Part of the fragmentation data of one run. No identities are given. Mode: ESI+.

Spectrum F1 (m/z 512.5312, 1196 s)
strong (>30%): 270.303 494.562
medium (5-30%): 242.203 271.299 482.530 493.871 495.524
weak (<5%): 269.328 289.299

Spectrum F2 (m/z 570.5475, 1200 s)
strong (>30%): 225.188 272.318
medium (5-30%): 123.148 135.096 149.075 254.319 328.309
weak (<5%): 121.097 137.151 153.198 158.199 163.194 207.247 514.540

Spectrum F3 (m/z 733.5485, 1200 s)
strong (>30%): 120.966 164.009 570.548 592.530
medium (5-30%): 145.998 184.074 448.282 690.507 733.550
weak (<5%): 225.222 272.297 401.207 419.218 610.540

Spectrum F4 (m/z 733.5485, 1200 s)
strong (>30%): 690.777
medium (5-30%): 592.629 690.008
weak (<5%): 164.006 570.614 610.704

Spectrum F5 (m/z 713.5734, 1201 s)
strong (>30%): 572.554
medium (5-30%): 570.546 571.553
weak (<5%): 149.943 188.086 207.788 226.226 372.722 494.151 588.721 655.937

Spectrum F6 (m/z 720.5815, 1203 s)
strong (>30%): 184.074
medium (5-30%): 185.077 186.078

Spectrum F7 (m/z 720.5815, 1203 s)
strong (>30%): 184.089
medium (5-30%): 185.059 186.088

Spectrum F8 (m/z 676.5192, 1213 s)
strong (>30%): 311.258 312.262 313.265
medium (5-30%): 266.285 267.288 364.260 365.265 366.266 535.508
weak (<5%): 97.101 121.100 135.116 237.219 268.290

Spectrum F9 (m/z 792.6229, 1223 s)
strong (>30%): 184.074
medium (5-30%): 104.107 262.253 651.533 733.516
weak (<5%): 91.054 125.000 135.117 164.009 317.361

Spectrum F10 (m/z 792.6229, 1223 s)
strong (>30%): 607.588 651.602 734.651
medium (5-30%): 184.065 606.606 733.486 749.531 774.706
weak (<5%): 605.711 612.675

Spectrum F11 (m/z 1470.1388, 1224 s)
strong (>30%): 734.623 735.648 736.637
medium (5-30%): 748.658 749.692 750.641 918.738
weak (<5%): 917.689 919.768 1411.222

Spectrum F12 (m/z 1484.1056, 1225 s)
strong (>30%): 989.512 1117.515
medium (5-30%): 704.720 735.695 736.462 737.847 739.987 748.501 758.696 780.572 984.761 1013.003 1132.677
weak (<5%): 573.315

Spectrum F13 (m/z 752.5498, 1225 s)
strong (>30%): 364.301 365.303 366.294 388.308 389.355 391.324 734.586
medium (5-30%): 361.392 362.405 387.327 390.332 392.305 611.545 709.563

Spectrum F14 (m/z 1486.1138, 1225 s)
strong (>30%): 667.664 744.784 843.640 991.351 1113.208 1118.683 1119.424 1120.631 1134.070
medium (5-30%): 693.808 697.727 726.631 752.632 756.672

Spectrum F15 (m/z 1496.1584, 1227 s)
strong (>30%): 734.559 735.609 736.615 760.626 761.653 762.641
medium (5-30%): 748.618 749.617 774.643 775.664 776.728 918.695 944.689 1437.232

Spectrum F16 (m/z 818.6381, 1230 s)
strong (>30%): 184.014 760.610
medium (5-30%): 578.425 633.575 677.552 759.751
weak (<5%): 480.398 676.620

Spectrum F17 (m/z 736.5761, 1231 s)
strong (>30%): 184.074
medium (5-30%): 185.077 186.078
weak (<5%): 184.094

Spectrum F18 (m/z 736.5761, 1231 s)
strong (>30%): 184.067
medium (5-30%): 185.080 186.083

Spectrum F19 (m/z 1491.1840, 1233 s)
strong (>30%): 731.661 760.617 943.639
medium (5-30%): 730.915 774.673 942.392
weak (<5%): 745.739

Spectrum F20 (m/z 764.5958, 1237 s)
strong (>30%): 184.074 185.077 186.078
medium (5-30%): 187.082

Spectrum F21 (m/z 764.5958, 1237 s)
strong (>30%): 184.030 185.024 186.070
medium (5-30%): 187.063

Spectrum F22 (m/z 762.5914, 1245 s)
strong (>30%): 184.074
medium (5-30%): 185.077 186.078

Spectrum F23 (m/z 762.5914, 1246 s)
strong (>30%): 184.033
medium (5-30%): 185.010 186.018 378.265
weak (<5%): 385.300

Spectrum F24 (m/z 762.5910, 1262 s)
strong (>30%): 184.013
medium (5-30%): 185.018 186.007 506.212
weak (<5%): 441.295 480.318 719.488

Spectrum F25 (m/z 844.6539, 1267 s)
strong (>30%): 659.609 786.592
medium (5-30%): 703.724

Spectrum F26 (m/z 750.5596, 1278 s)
strong (>30%): 184.074
medium (5-30%): 185.077 186.078
weak (<5%): 146.981

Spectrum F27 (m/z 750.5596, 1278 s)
strong (>30%): 184.135
medium (5-30%): 185.197 392.323 625.719 626.775 663.560 706.718 707.737
weak (<5%): 186.235 387.386 603.711 609.834 623.585 705.809

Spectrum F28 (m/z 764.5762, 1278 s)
strong (>30%): 378.305 387.341
medium (5-30%): 361.257 404.315 746.608
weak (<5%): 184.055 623.535 663.601

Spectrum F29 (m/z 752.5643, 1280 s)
strong (>30%): 363.349 390.344 611.600
medium (5-30%): 364.337 389.354 734.644
weak (<5%): 292.363 665.526 693.650 708.675 709.654

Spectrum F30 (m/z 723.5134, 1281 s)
strong (>30%): 599.579 625.621 664.546
medium (5-30%): 184.137 603.680 608.570 663.644 680.689 706.590
weak (<5%): 186.150 187.156 441.384 532.567

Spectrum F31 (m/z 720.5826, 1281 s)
strong (>30%): 184.032
medium (5-30%): 185.144 186.129 579.601
weak (<5%): 479.371 480.424 577.616

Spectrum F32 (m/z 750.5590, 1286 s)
strong (>30%): 184.074
medium (5-30%): 185.077 186.078

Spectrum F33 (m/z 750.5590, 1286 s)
strong (>30%): 184.057 663.548
medium (5-30%): 185.039 186.063 364.356 390.375 470.335 603.688 609.534 626.679 706.656 707.638 721.414 732.086

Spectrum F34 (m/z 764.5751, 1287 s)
strong (>30%): 378.369 387.394
medium (5-30%): 184.126 185.226 359.369 361.414 404.328 406.408 602.539 640.625 663.516 746.709
weak (<5%): 510.461 734.881

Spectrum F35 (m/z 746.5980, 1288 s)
strong (>30%): 184.075
medium (5-30%): 185.085 186.068 505.428 605.619
weak (<5%): 504.399 506.382

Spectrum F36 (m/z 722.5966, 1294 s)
strong (>30%): 184.074
medium (5-30%): 185.077 186.078
weak (<5%): 184.094

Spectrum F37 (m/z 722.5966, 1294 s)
strong (>30%): 184.043
medium (5-30%): 185.044 186.039

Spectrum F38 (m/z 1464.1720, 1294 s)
strong (>30%): 720.619 744.525
medium (5-30%): 719.977 734.580 758.605 903.613 927.600 1405.062

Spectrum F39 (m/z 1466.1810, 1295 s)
strong (>30%): 720.617 721.678 722.669 745.708 746.695
medium (5-30%): 734.661 735.712 744.697 759.664 760.686 903.700 928.792 929.732 1407.410

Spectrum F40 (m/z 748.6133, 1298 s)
strong (>30%): 184.068 705.508
medium (5-30%): 185.072 186.065 607.560
weak (<5%): 386.203 483.416 625.570 706.162

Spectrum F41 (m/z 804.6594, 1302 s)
strong (>30%): 418.348 419.321 420.339 605.623 619.662 663.606 745.665 761.542
medium (5-30%): 184.065 385.344 386.306 744.722 746.719 786.745

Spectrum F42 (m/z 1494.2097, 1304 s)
strong (>30%): 746.662 747.700 748.714
medium (5-30%): 760.700 761.660 762.684 930.774
weak (<5%): 930.005 931.831 1434.171 1435.189

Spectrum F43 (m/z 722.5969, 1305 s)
strong (>30%): 184.074
medium (5-30%): 185.077 186.078
weak (<5%): 184.053

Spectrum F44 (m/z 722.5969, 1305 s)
strong (>30%): 184.071
medium (5-30%): 185.087 186.084 705.671

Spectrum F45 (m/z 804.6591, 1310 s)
strong (>30%): 390.322 415.382
medium (5-30%): 663.679 786.671
weak (<5%): 523.514 619.675 746.774

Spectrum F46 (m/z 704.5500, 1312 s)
strong (>30%): 340.302 364.276 365.259 366.276 686.561
medium (5-30%): 339.299 341.291 390.299 391.289 392.267
weak (<5%): 267.285 314.274 315.290 563.653

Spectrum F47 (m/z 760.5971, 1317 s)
strong (>30%): 184.027 702.474
medium (5-30%): 364.259 619.577
weak (<5%): 462.253 561.597 618.619 700.873

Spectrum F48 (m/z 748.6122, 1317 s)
strong (>30%): 184.073
medium (5-30%): 185.077 186.078
weak (<5%): 184.053 748.617

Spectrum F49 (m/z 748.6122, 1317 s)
strong (>30%): 184.019
medium (5-30%): 185.018 186.045
weak (<5%): 704.715 705.587

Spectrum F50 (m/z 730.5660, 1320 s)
strong (>30%): 339.290 340.293 341.296
medium (5-30%): 184.073 292.299 293.305 390.277 391.280 392.282
weak (<5%): 95.086 121.102 266.258 712.557

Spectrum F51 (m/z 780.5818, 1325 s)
strong (>30%): 387.324 388.318 389.306 392.299 393.324 394.295 639.554 721.536 762.630
medium (5-30%): 737.441 761.931
weak (<5%): 365.316 417.494 419.481

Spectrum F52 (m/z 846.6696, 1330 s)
strong (>30%): 788.628
medium (5-30%): 184.054 661.692
weak (<5%): 478.427 578.471 705.607 785.721 786.816

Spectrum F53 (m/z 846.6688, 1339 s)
strong (>30%): 661.697 705.705 788.619
medium (5-30%): 705.068

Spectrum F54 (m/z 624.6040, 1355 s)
strong (>30%): 338.330 548.589 566.509 605.699
medium (5-30%): 238.131 251.739 283.313 297.347 339.341 369.173 537.696 567.924 606.659 607.839

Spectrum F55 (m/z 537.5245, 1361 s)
strong (>30%): 281.281 297.255
medium (5-30%): 99.020 113.145 127.128 141.154 155.081 169.121 183.207 225.266 263.312 282.320 299.303 537.528

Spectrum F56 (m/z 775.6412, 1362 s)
strong (>30%): 184.062 634.625 651.749 733.635
medium (5-30%): 185.127 414.383 632.694 633.641 635.549 650.802 677.686 716.602 717.571 732.760

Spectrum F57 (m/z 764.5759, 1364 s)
strong (>30%): 164.009 262.254 721.516
medium (5-30%): 120.966 145.998 184.074 185.077 250.254 264.269 279.269 280.264 481.271 601.557 623.538

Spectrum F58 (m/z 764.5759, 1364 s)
strong (>30%): 262.260 584.652 721.561
medium (5-30%): 184.002 584.032 586.674 602.626 623.595
weak (<5%): 164.066 386.280 499.318 572.645 601.651 641.660

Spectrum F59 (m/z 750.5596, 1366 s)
strong (>30%): 184.074
medium (5-30%): 164.009 185.077 186.078 707.497
weak (<5%): 120.966 184.097 439.219 609.523 750.549

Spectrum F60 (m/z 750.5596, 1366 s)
strong (>30%): 184.035 707.628
medium (5-30%): 185.041 186.129 364.435 412.390 609.538 625.660 626.769 663.593
weak (<5%): 604.774 607.630 652.732 732.688

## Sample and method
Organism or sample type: Homo sapiens
Mass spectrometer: LTQ Orbitrap Velos
Preparation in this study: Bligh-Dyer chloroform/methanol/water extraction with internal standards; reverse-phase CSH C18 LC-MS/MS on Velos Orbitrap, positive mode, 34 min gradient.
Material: cells
Treatment: viral protein NSP10 plasmid
Strain: HEK293T
Time: 48 h
Title: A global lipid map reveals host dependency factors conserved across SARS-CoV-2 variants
